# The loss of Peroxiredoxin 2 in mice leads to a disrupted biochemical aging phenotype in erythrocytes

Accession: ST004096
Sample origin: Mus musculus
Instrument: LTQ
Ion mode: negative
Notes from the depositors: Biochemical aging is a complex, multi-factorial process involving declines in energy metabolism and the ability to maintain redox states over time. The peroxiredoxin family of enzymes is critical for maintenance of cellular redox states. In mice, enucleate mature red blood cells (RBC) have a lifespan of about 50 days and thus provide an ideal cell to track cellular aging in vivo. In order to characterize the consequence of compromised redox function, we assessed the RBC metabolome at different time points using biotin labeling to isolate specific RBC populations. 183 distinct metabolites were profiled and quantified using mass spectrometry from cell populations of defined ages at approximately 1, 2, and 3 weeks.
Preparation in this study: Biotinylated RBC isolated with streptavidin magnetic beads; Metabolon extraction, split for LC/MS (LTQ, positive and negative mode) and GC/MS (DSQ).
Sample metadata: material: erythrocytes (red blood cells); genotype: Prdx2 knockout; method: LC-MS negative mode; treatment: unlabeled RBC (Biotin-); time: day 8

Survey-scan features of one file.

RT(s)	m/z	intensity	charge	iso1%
381	595.8	2.1e3	-	-
381	478.7	1.9e3	-	-
381	441.5	1.5e3	-	-
381	534.7	1.3e3	-	-
381	585.0	1.2e3	-	-
381	518.4	1.0e3	-	-
381	233.1	3.7e3	-	-
381	203.1	3.5e3	-	-
381	275.1	2.8e3	-	-
381	338.1	2.8e3	-	-
381	606.1	1.2e3	-	-
382	102.2	6.6e3	-	-
382	365.2	3.3e3	-	-
382	298.3	3.0e3	-	-
382	501.8	2.2e3	-	-
382	522.8	1.8e3	-	-
382	573.0	1.6e3	-	-
382	332.0	1.6e3	-	-
382	459.6	1.6e3	-	-
382	430.9	1.5e3	-	-
382	427.7	1.5e3	-	-
382	544.6	1.4e3	-	-
382	451.7	1.4e3	-	-
382	837.1	1.3e3	-	-
382	457.4	1.1e3	-	-
382	120.3	5.5e3	-	-
382	312.4	4.2e3	-	-
382	225.1	3.8e3	-	-
382	426.6	2.2e3	-	-
382	462.7	2.0e3	-	-
382	617.7	1.9e3	-	-
382	544.0	1.8e3	-	-
382	456.7	1.8e3	-	-
382	419.5	1.7e3	-	-
382	494.6	1.5e3	-	-
382	455.7	1.5e3	-	-
382	504.4	1.4e3	-	-
382	448.5	1.3e3	-	-
382	520.2	1.2e3	-	-
382	453.6	1.2e3	-	-
382	369.3	1.1e3	-	-
382	612.3	1.1e3	-	-
382	731.3	1.1e3	-	-
382	518.8	1.1e3	-	-
382	587.3	1.1e3	-	-
382	547.5	1.0e3	-	-
382	252.5	1.3e4	-	-
382	258.9	1.1e4	-	-
382	274.1	4.7e3	-	-
382	272.7	4.5e3	-	-
382	329.1	3.6e3	-	-
382	251.5	3.0e3	-	-
382	226.3	2.8e3	-	-
382	302.4	2.7e3	-	-
382	367.6	2.5e3	-	-
382	110.2	1.9e3	-	-
382	358.8	1.9e3	-	-
382	394.7	1.5e3	-	-
382	305.8	1.3e3	-	-
382	628.4	1.3e3	-	-
382	583.7	1.3e3	1	41
382	556.5	1.2e3	-	-
382	430.2	1.1e3	-	-
382	586.1	1.0e3	-	-
382	308.1	1.0e3	-	-
383	250.5	7.8e3	-	-
383	228.2	7.1e3	-	-
383	242.3	4.8e3	-	-
383	286.5	4.4e3	-	-
383	418.2	4.0e3	-	-
383	315.5	3.7e3	-	-
383	300.3	3.5e3	-	-
383	438.8	2.2e3	-	-
383	456.1	2.0e3	-	-
383	266.3	1.8e3	-	-
383	321.8	1.3e3	-	-
383	667.7	1.3e3	-	-
383	382.3	1.2e3	-	-
383	350.0	1.1e3	-	-
383	577.0	1.1e3	-	-
383	241.2	1.2e4	-	-
383	240.2	2.7e3	-	-
383	384.6	2.1e3	-	-
383	593.7	1.9e3	-	-
383	236.2	1.7e3	-	-
383	342.1	1.5e3	-	-
383	470.2	1.5e3	-	-
383	413.0	1.4e3	-	-
383	536.6	1.3e3	-	-
383	555.1	1.2e3	-	-
383	385.7	1.2e3	-	-
383	627.9	1.1e3	-	-
383	618.9	1.1e3	-	-
384	502.4	2.4e3	-	-
384	420.6	1.6e3	-	-
384	398.2	1.6e3	-	-
384	464.4	1.4e3	-	-
384	289.2	1.4e3	-	-
384	508.4	1.3e3	-	-
384	493.8	1.3e3	-	-
